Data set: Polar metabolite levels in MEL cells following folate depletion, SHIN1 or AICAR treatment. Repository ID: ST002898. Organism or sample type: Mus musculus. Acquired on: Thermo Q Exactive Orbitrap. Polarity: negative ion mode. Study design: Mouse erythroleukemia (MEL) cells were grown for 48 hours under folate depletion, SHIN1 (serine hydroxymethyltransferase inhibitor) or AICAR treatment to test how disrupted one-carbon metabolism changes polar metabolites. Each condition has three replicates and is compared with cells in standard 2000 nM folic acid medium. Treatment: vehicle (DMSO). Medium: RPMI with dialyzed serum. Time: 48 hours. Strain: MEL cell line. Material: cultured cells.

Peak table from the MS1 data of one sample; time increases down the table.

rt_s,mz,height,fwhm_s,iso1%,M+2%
203,463.089,8.5e4,13,-,-
203,116.983,7.4e4,31,-,-
203,336.093,6.5e4,20,-,-
203,303.072,6.1e4,23,-,-
205,365.036,5.1e5,24,-,-
205,158.046,3.5e5,24,-,-
205,207.051,3.1e5,23,-,-
205,247.026,1.7e5,14,-,-
205,128.011,1.1e5,16,-,-
205,291.053,8.5e4,10,-,-
205,342.046,7.8e4,53,-,-
205,270.073,7.6e4,30,-,-
205,357.094,6.9e4,31,-,-
205,475.072,6.6e4,29,-,-
206,230.030,3.5e5,19,-,-
206,124.051,1.9e5,11,-,-
206,254.030,1.4e5,26,-,-
206,360.074,1.4e5,13,-,-
206,99.005,8.2e4,11,-,-
208,91.040,8.7e5,21,-,-
208,213.001,3.5e5,19,-,-
208,135.034,2.1e5,16,-,-
208,242.078,1.8e5,16,-,-
208,168.999,8.9e4,11,-,-
208,165.030,8.5e4,19,-,-
209,405.028,7.9e5,21,17,-
209,152.980,7.2e5,23,-,-
209,151.051,5.2e5,34,-,-
209,163.025,4.8e5,77,-,-
209,77.024,2.8e5,20,-,-
209,277.073,2.3e5,16,-,-
209,129.055,2.1e5,43,-,-
209,619.039,1.9e5,24,-,-
209,293.068,1.9e5,16,-,-
209,173.056,1.8e5,23,-,-
209,203.008,1.5e5,23,-,-
209,234.025,1.0e5,26,-,-
209,301.104,8.6e4,9,-,-
209,127.051,8.6e4,24,-,-
209,254.078,7.9e4,16,-,-
209,375.085,7.4e4,13,-,-
210,408.095,8.5e5,20,14,-
210,107.061,2.5e5,13,-,-
210,407.099,2.5e5,17,-,-
210,138.019,2.5e5,16,-,-
210,217.035,2.3e5,20,-,-
210,273.072,2.0e5,20,-,-
210,300.072,1.8e5,49,-,-
210,317.014,1.3e5,20,-,-
210,94.030,1.2e5,11,-,-
210,301.018,1.1e5,20,-,-
210,431.057,1.1e5,16,-,-
210,402.107,1.1e5,27,-,-
210,187.072,9.0e4,24,-,-
210,450.088,8.7e4,13,-,-
210,218.067,8.0e4,13,-,-
210,329.062,7.3e4,73,-,-
210,180.030,7.3e4,66,-,-
210,135.945,7.2e4,63,-,-
210,130.931,7.2e4,41,-,-
210,108.033,6.5e4,11,-,-
210,250.046,6.3e4,17,-,-
212,306.088,3.3e5,16,-,-
212,82.030,2.7e5,29,-,-
212,422.058,1.3e5,18,-,-
212,147.018,1.1e5,23,-,-
212,413.057,9.8e4,17,-,-
212,165.067,8.8e4,31,-,-
212,168.954,8.2e4,20,-,-
213,230.066,6.5e5,14,12,-
213,373.041,5.3e5,21,17,-
213,169.025,3.0e5,13,-,-
213,427.069,2.2e5,14,45,-
213,74.001,1.8e5,19,-,-
213,122.024,1.3e5,23,-,-
213,89.027,1.2e5,11,-,-
213,201.051,1.1e5,17,-,-
213,203.038,8.8e4,26,-,-
213,205.159,7.6e4,70,-,-
213,341.116,7.1e4,11,-,-
213,314.088,6.8e4,30,-,-
213,105.046,6.8e4,16,-,-
215,212.056,6.3e5,21,13,-
215,275.040,4.9e5,27,-,-
215,87.045,4.8e5,21,-,-
215,378.073,4.3e5,17,-,-
215,95.980,4.0e5,161,-,-
215,349.058,2.1e5,28,-,-
215,426.051,2.0e5,19,-,-
215,96.993,1.6e5,14,-,-
215,218.030,1.5e5,28,-,-
215,361.058,1.5e5,9,-,-
215,491.084,1.2e5,20,-,-
215,393.031,1.2e5,17,-,-
215,98.001,1.1e5,17,-,-
215,336.082,1.0e5,37,-,-
215,268.046,9.4e4,27,-,-
215,435.039,7.7e4,16,-,-
215,555.084,6.9e4,11,-,-
215,479.067,6.7e4,11,-,-
215,96.985,6.7e4,109,-,-
215,467.048,6.4e4,13,-,-
216,133.040,6.4e5,17,9,-
216,127.999,3.3e5,26,-,-
216,108.009,2.5e5,17,-,-
216,93.046,1.5e5,16,-,-
216,183.049,9.3e4,14,-,-
216,155.035,8.1e4,61,-,-
216,423.059,8.0e4,13,-,-
216,305.068,7.8e4,16,-,-
216,183.066,6.6e4,7,-,-
218,153.030,4.2e5,41,-,-
218,179.993,4.0e5,16,-,-
218,333.046,2.8e5,33,-,-
218,411.041,2.4e5,19,-,-
218,502.100,1.8e5,13,-,-
218,436.090,1.7e5,13,-,-
218,406.066,1.4e5,11,-,-
218,325.020,8.3e4,20,-,-
218,423.041,8.3e4,23,-,-
218,355.052,7.8e4,14,-,-
218,398.055,6.6e4,10,-,-
218,372.970,6.1e4,16,-,-
219,269.030,9.0e5,24,13,-
219,407.046,7.9e5,17,21,-
219,335.081,5.7e5,33,-,-
219,407.063,5.2e5,11,13,18
219,243.062,2.8e5,23,-,-
219,203.011,2.2e5,16,-,-
219,123.902,1.8e5,34,-,-
219,209.061,1.6e5,24,-,-
219,265.035,1.5e5,26,-,-
219,151.999,1.4e5,30,-,-
219,320.061,1.3e5,31,-,-
219,437.019,1.2e5,31,-,-
219,190.024,1.1e5,26,-,-
219,203.035,6.4e4,10,-,-
219,416.083,6.1e4,7,-,-
220,115.051,1.8e5,17,-,-
220,337.041,1.2e5,17,-,-
220,125.900,8.4e4,20,-,-
222,393.049,4.1e5,27,15,-
222,458.078,3.3e5,19,-,-
222,184.025,2.9e5,43,-,-
222,200.056,1.6e5,90,-,-
222,545.077,1.5e5,21,-,-
222,181.014,7.3e4,20,-,-
223,305.051,4.9e5,36,-,-
223,266.015,4.8e5,17,-,-
223,126.019,4.0e5,61,-,-
223,313.067,4.0e5,36,-,-
223,459.062,3.0e5,17,18,-
223,189.040,2.2e5,40,-,-
223,300.020,2.2e5,16,-,-
223,284.077,1.6e5,31,-,-
223,260.077,1.1e5,33,-,-
223,454.083,1.1e5,21,-,-
223,347.051,1.1e5,20,-,-
223,199.989,9.0e4,13,-,-
223,122.967,8.7e4,44,-,-
223,80.012,7.9e4,20,-,-
225,154.062,3.5e5,27,-,-
225,197.020,3.3e5,37,-,-
225,392.083,3.3e5,49,-,-
225,115.076,3.1e5,14,-,-
225,282.010,1.1e5,16,-,-
225,249.025,1.1e5,17,-,-
225,167.057,6.1e4,21,-,-
225,327.035,6.0e4,19,-,-
226,168.066,2.1e5,16,-,-
226,457.062,1.5e5,19,-,-
226,128.017,9.2e4,24,-,-
228,159.066,1.9e5,13,-,-
228,426.061,1.8e5,16,-,-
229,96.977,2.2e5,170,-,-
229,133.991,1.8e5,17,-,-
229,184.061,1.8e5,20,-,-
229,188.056,8.7e4,47,-,-
229,306.054,7.0e4,34,-,-
230,101.024,5.8e5,14,-,-
230,226.046,3.8e5,36,-,-
230,137.035,3.5e5,26,-,-
230,389.036,1.4e5,13,-,-
230,349.041,8.0e4,24,-,-
230,372.057,7.7e4,44,-,-
230,370.078,7.3e4,33,-,-
230,288.012,6.8e4,11,-,-
230,381.067,6.6e4,32,-,-
232,289.020,4.7e5,24,13,-
232,73.029,1.8e5,13,-,-
232,365.053,1.1e5,14,-,-
232,126.039,7.7e4,26,-,-
232,144.975,6.9e4,44,-,-
232,127.040,6.7e4,34,-,-
233,76.970,4.4e5,180,-,-
233,193.061,3.8e5,22,-,-
233,237.049,3.2e5,16,-,-
233,209.056,1.5e5,34,-,-
233,182.009,1.2e5,29,-,-
233,474.117,9.9e4,11,-,-
